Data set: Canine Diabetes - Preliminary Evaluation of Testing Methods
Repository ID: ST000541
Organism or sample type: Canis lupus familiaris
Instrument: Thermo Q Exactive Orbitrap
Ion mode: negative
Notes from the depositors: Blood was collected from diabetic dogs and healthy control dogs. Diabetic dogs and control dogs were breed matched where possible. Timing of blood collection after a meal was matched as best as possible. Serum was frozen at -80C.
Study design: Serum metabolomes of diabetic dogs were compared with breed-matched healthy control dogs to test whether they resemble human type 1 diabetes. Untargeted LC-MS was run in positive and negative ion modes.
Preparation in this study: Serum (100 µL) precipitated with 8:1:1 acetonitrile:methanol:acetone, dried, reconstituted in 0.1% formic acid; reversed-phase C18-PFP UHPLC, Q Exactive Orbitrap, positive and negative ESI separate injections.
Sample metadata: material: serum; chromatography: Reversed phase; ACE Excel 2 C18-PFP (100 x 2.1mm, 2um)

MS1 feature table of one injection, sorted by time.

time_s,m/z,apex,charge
598,136.0516,8.8e4,-
598,347.1246,4.7e5,1
598,134.0612,8.3e4,-
598,140.0432,3.9e5,-
598,650.2581,1.6e5,1
598,241.1082,1.2e5,-
598,211.1337,8.9e4,-
598,644.2424,4.1e5,-
598,170.8709,3.2e5,-
598,572.2427,2.4e5,1
598,172.8678,2.2e5,-
598,126.8810,1.7e5,-
598,239.0905,1.6e5,1
598,128.8781,9.4e4,-
599,614.2068,8.5e4,1
599,661.3440,2.3e5,-
599,262.0175,1.0e5,-
599,136.0516,1.7e5,-
599,197.8076,1.5e5,-
599,645.2466,1.3e5,-
599,195.8110,1.3e5,-
599,255.8222,1.2e5,-
599,257.8189,1.2e5,-
599,131.0362,1.1e5,-
599,288.0913,1.0e5,-
599,199.8053,8.4e4,-
599,120.0569,8.2e4,-
599,158.8467,6.4e5,-
599,187.8608,1.9e5,-
599,738.2967,1.1e5,-
599,172.8303,9.7e4,-
599,879.3616,8.8e4,-
599,214.1446,3.5e5,-
599,170.8333,1.5e5,-
599,168.8361,1.2e5,-
599,189.8581,1.1e5,-
600,660.3420,6.1e5,-
600,442.9589,2.5e5,-
600,93.0341,2.3e5,-
600,440.9605,2.1e5,-
600,409.9867,1.3e5,-
600,444.9527,8.4e4,-
600,255.1602,1.9e5,-
600,403.9961,9.8e4,-
600,662.3435,8.6e4,-
600,651.1394,1.9e5,-
600,143.0494,3.9e5,-
600,225.0226,1.7e5,-
600,686.1124,8.6e4,-
600,229.0534,4.0e5,1
600,107.0496,4.0e5,1
600,107.0249,1.0e5,-
601,109.0406,3.1e5,-
601,122.0360,2.9e5,-
601,107.0361,2.6e5,-
601,378.0948,2.2e5,-
601,145.0519,2.0e5,-
601,152.0467,1.6e5,-
601,131.0361,1.5e5,-
601,134.0360,1.5e5,-
601,880.3167,1.4e5,1
601,113.0355,1.3e5,-
601,108.0203,1.3e5,-
601,124.0516,1.2e5,-
601,148.0516,1.1e5,-
601,110.0359,1.1e5,-
601,326.1248,4.2e5,1
601,645.1965,1.9e5,-
601,193.0903,1.2e5,-
601,411.0811,1.2e5,-
601,242.0208,1.1e5,-
601,886.3350,8.9e4,-
601,239.0019,4.7e5,-
601,526.1166,1.9e5,1
601,222.1129,1.6e5,-
601,309.0074,1.3e5,-
601,111.0199,8.8e4,-
601,376.1067,1.3e5,-
601,426.0487,1.1e5,-
601,195.0697,8.9e4,-
601,410.0764,5.8e5,-
601,228.1602,4.3e5,-
601,367.2125,1.4e5,1
601,365.0960,1.3e5,-
602,338.0777,3.7e5,1
602,130.0410,1.1e5,-
602,416.0937,2.8e5,1
602,478.0643,1.2e5,-
602,319.1297,6.4e5,1
602,173.1182,4.9e5,1
602,220.9678,2.1e5,-
602,351.0183,1.8e5,1
602,92.0066,2.4e5,-
602,239.0915,1.8e5,1
602,152.0717,8.8e4,-
602,232.9679,1.1e5,-
602,211.0975,8.3e4,-
603,269.1395,8.5e4,1
603,229.1443,1.0e5,1
603,411.2389,9.9e4,1
603,498.2897,5.4e5,1
603,232.1011,2.5e5,1
604,347.2438,2.5e5,1
604,421.1502,9.4e4,1
604,146.9611,1.8e5,-
604,511.1721,1.2e5,1
604,304.9139,1.1e5,-
604,405.1917,2.4e5,1
604,395.1631,1.4e5,1
604,207.0696,9.2e4,1
604,287.0594,8.5e4,1
605,178.0509,1.6e5,-
605,88.9877,4.8e5,1
605,255.0127,2.4e5,-
605,439.1610,8.8e4,1
606,321.0049,1.7e5,1
606,261.9847,6.2e5,1
606,660.3421,2.4e5,1
606,211.1340,2.1e5,1
606,257.1394,1.9e5,1
606,355.1398,1.2e5,1
607,158.9785,1.9e5,-
608,164.9272,5.2e5,-
608,133.0653,1.1e5,-
608,303.1271,1.0e5,1
608,244.9947,7.1e5,1
608,209.1184,2.6e5,1
608,175.9594,1.6e5,-
609,281.0101,1.6e5,1
609,305.1606,1.0e5,1
609,178.9489,1.0e5,-
609,164.9570,9.2e4,-
609,240.9130,8.5e4,-
611,163.1128,2.1e5,1
611,276.1273,1.8e5,1
611,231.1000,1.2e5,-
611,275.0900,9.5e4,1
611,369.2401,8.6e4,1
612,166.9243,1.6e5,-
612,88.0036,1.2e5,-
613,180.9730,3.6e5,-
613,239.0019,2.7e5,1
613,528.2942,9.5e4,1
613,148.0516,1.1e5,-
614,409.2230,1.9e5,1
614,231.0695,9.1e4,1
614,347.2437,2.0e5,1
615,275.0231,3.8e5,1
615,227.0902,1.3e5,1
616,498.2896,4.8e5,1
616,213.1132,1.3e5,1
617,138.0197,3.4e5,1
617,528.2943,8.4e4,1
618,259.0280,1.6e5,1
618,319.1298,1.7e5,1
618,242.9433,5.1e5,-
618,244.9946,4.7e5,1
618,194.0822,2.2e5,1
618,241.0176,1.5e5,-
618,88.9877,5.5e5,-
618,185.1183,9.9e4,1
619,271.1550,1.2e5,1
620,225.1132,3.3e5,1
620,142.0662,8.3e4,1
620,437.2156,5.1e5,1
620,169.0866,1.9e5,1
620,125.0356,9.7e4,-
621,405.2048,3.0e5,1
621,325.2018,1.3e5,1
621,499.1863,9.0e4,-
621,427.1867,8.6e4,1
621,237.0226,4.4e5,1
621,267.0439,1.3e5,-
621,345.0599,1.1e5,1
621,215.1285,1.0e5,1
621,79.9565,1.1e5,-
622,277.0726,7.1e5,1
622,232.9675,1.2e5,1
622,163.0765,2.3e5,1
622,265.1078,1.5e5,-
622,339.0431,1.4e5,1
622,277.0176,1.1e5,1
623,264.0335,4.7e5,1
623,312.0913,8.4e4,1
623,259.0643,2.0e5,1
623,375.1671,1.3e5,1
623,449.2757,1.3e5,1
625,225.1132,1.4e5,1
625,339.1447,8.4e4,1
625,211.0978,1.3e5,1
625,227.0383,2.9e5,1
626,373.1687,1.8e5,1
626,498.2897,1.4e5,1
626,215.1287,5.9e5,1
626,229.0538,5.7e5,1
626,223.0975,1.7e5,1
627,248.1290,2.3e5,1
628,405.1767,2.0e5,1
628,449.2757,6.4e5,1
628,439.2468,1.9e5,1
629,205.0618,4.3e5,1
629,275.0900,1.3e5,1
629,310.9309,1.1e5,-
629,287.1863,8.3e4,1
630,151.0400,1.3e5,-
630,107.0250,9.2e4,-
630,92.0250,2.6e5,-
630,227.1289,1.9e5,1
631,301.0719,1.0e5,1
632,353.2331,2.0e5,1
632,329.2332,1.9e5,1
632,225.1131,8.6e4,1
632,287.1399,2.0e5,1
632,256.9743,1.4e5,1
633,181.0870,4.9e5,1
633,249.0225,2.3e5,1
633,310.1635,2.1e5,1
633,173.1182,1.4e5,1
633,278.1528,8.4e4,1
633,168.0302,6.3e5,1
633,232.9146,8.6e4,-
634,367.1396,2.2e5,1
635,122.0361,2.1e5,-
635,257.1758,1.1e5,1
636,449.2756,5.8e5,1
636,439.2467,1.8e5,1
636,183.1025,1.2e5,1
636,136.0517,1.7e5,-
637,234.9836,1.1e5,-
637,227.1288,1.9e5,1
638,391.2127,1.5e5,1
638,169.0870,1.4e5,1
639,187.0976,9.1e4,-
639,566.2767,4.6e5,1
639,209.1182,2.9e5,1
639,628.2471,9.5e4,1
641,254.0934,3.1e5,1
641,229.0538,1.2e5,1
642,345.1553,1.6e5,1
642,115.0400,4.2e5,1
642,177.0919,1.4e5,1
642,361.1267,1.5e5,1
642,254.9968,3.5e5,-
643,373.1687,1.1e5,1
643,121.0520,8.6e4,-
643,129.9758,1.5e5,-
643,119.9470,1.2e5,-
644,375.1845,2.4e5,1
644,109.0406,3.1e5,-
644,227.1289,2.0e5,1
645,248.9603,1.8e5,-
645,253.0175,1.3e5,1
645,146.9661,1.0e5,-
645,197.9632,8.9e4,-
645,225.1496,1.4e5,1
646,437.2157,1.6e5,1
646,405.2049,9.3e4,1
648,566.2768,6.2e5,1
648,556.2484,9.3e4,1
648,351.2175,8.9e4,1
648,628.2470,1.1e5,1
648,223.0975,8.7e4,1
648,634.2642,8.4e4,-
649,556.3251,1.9e5,1
649,249.0226,3.7e5,1
650,169.0870,1.1e5,-
652,324.9035,1.8e5,1
652,134.0071,8.7e4,-
652,259.0643,2.6e5,1
652,163.0625,1.4e5,-
653,360.0976,5.6e5,1
653,366.1143,4.8e5,-
653,229.1444,1.9e5,-
653,266.1164,1.9e5,-
653,376.0695,1.4e5,1
653,461.2869,4.1e5,1
653,276.1449,3.7e5,1
653,290.0951,1.9e5,1
653,326.1275,1.8e5,1
653,84.0811,1.5e5,-
653,328.1157,1.1e5,-
653,333.1450,9.3e4,-
653,288.0983,7.1e5,-
653,315.1175,3.6e5,-
653,291.0367,2.3e5,-
653,157.0640,1.7e5,-
653,428.0848,1.3e5,1
653,551.2560,9.7e4,1
653,314.1838,9.3e4,-
653,356.0130,8.3e4,-
654,170.9855,1.1e5,-
654,383.1347,1.2e5,1
654,369.1553,1.0e5,1
654,375.1844,6.4e5,1
655,251.0382,3.9e5,-
655,187.1339,1.8e5,1
655,131.0362,1.4e5,1
655,124.0516,1.1e5,-
655,120.0568,1.2e5,-
655,134.0361,1.1e5,-
655,263.0018,4.2e5,1
656,293.0125,3.7e5,-
656,289.1057,1.9e5,1
656,309.1706,9.9e4,1
656,92.0066,2.3e5,-
657,397.2205,4.3e5,1
657,365.2097,2.0e5,1
657,546.2966,1.2e5,1
657,166.0873,3.1e5,1
657,251.1286,1.5e5,1
658,208.0978,4.0e5,1
658,212.9441,1.5e5,-
658,210.9470,2.5e5,-
659,341.1424,1.2e5,1
660,229.1444,3.1e5,1
660,129.9758,1.9e5,-
660,395.1822,1.7e5,1
660,546.2967,9.0e4,1
660,624.3130,1.2e5,-
661,241.1445,9.1e4,1
662,146.9660,1.3e5,-
662,197.9631,9.2e4,-
664,450.2792,8.6e4,-
664,397.2205,4.4e5,1
664,425.1818,3.2e5,1
664,365.2098,2.1e5,1
664,439.2468,1.4e5,1
665,449.2756,3.7e5,-
665,580.3256,8.6e4,1
666,180.0794,1.1e5,-
667,179.0712,1.4e5,-
668,119.9470,1.4e5,-
669,307.1299,3.4e5,1
669,190.0509,1.3e5,-
670,102.9566,4.9e5,-
670,239.0596,2.1e5,-
670,88.9877,2.0e5,-
671,288.1452,3.4e5,1
671,214.0721,1.6e5,1
672,298.9428,1.1e5,-
673,211.1339,8.2e4,1
673,185.1182,3.6e5,1
673,237.0744,1.2e5,1
673,125.0972,8.8e4,-
673,258.9156,9.0e4,-
674,146.9386,4.9e5,-
674,104.9537,1.9e5,-
674,243.1024,6.1e5,1
676,393.1669,9.1e4,1
677,227.1288,3.3e5,1
678,214.0721,2.1e5,1
678,171.0664,1.4e5,-
678,288.1451,2.9e5,1
678,582.3409,9.1e4,1
679,187.1339,2.7e5,1
680,290.1972,1.4e5,1
680,190.9284,7.0e5,-
680,277.0531,2.1e5,1
680,189.9315,9.5e4,-
680,188.9514,9.2e4,-
680,343.0467,8.4e4,1
681,221.0818,3.6e5,1
683,180.8996,1.2e5,-
684,313.1058,9.7e4,1
684,245.1181,2.0e5,1
684,349.1021,2.1e5,1
685,107.0361,2.6e5,-
685,359.1894,1.2e5,-
685,157.0521,1.0e5,-
685,221.0819,6.7e5,1
685,400.0987,3.8e5,1
685,410.0535,1.7e5,-
685,189.7743,1.4e5,-
685,132.0567,8.9e4,-
685,364.0478,8.5e4,-
685,394.0819,5.8e5,1
685,190.3243,1.9e5,-
685,619.2238,1.4e5,1
686,300.1005,7.2e5,1
686,362.1004,2.2e5,-
686,613.2071,1.9e5,1
686,838.3527,1.8e5,1
686,164.8359,1.4e5,-
686,462.0694,1.2e5,-
686,832.3328,1.2e5,1
686,91.0547,4.9e5,-
686,310.1295,2.6e5,-
686,389.9962,2.3e5,1
686,366.0492,9.4e4,-
686,107.0362,3.3e5,-
686,145.0519,2.4e5,-
686,122.0362,2.1e5,-
686,136.0517,1.7e5,-
686,110.0358,1.6e5,-
686,130.0411,1.6e5,-
686,131.0361,1.5e5,-
686,163.0628,1.4e5,-
686,88.9877,1.3e5,-
686,360.1111,1.2e5,-
686,134.0362,1.2e5,-
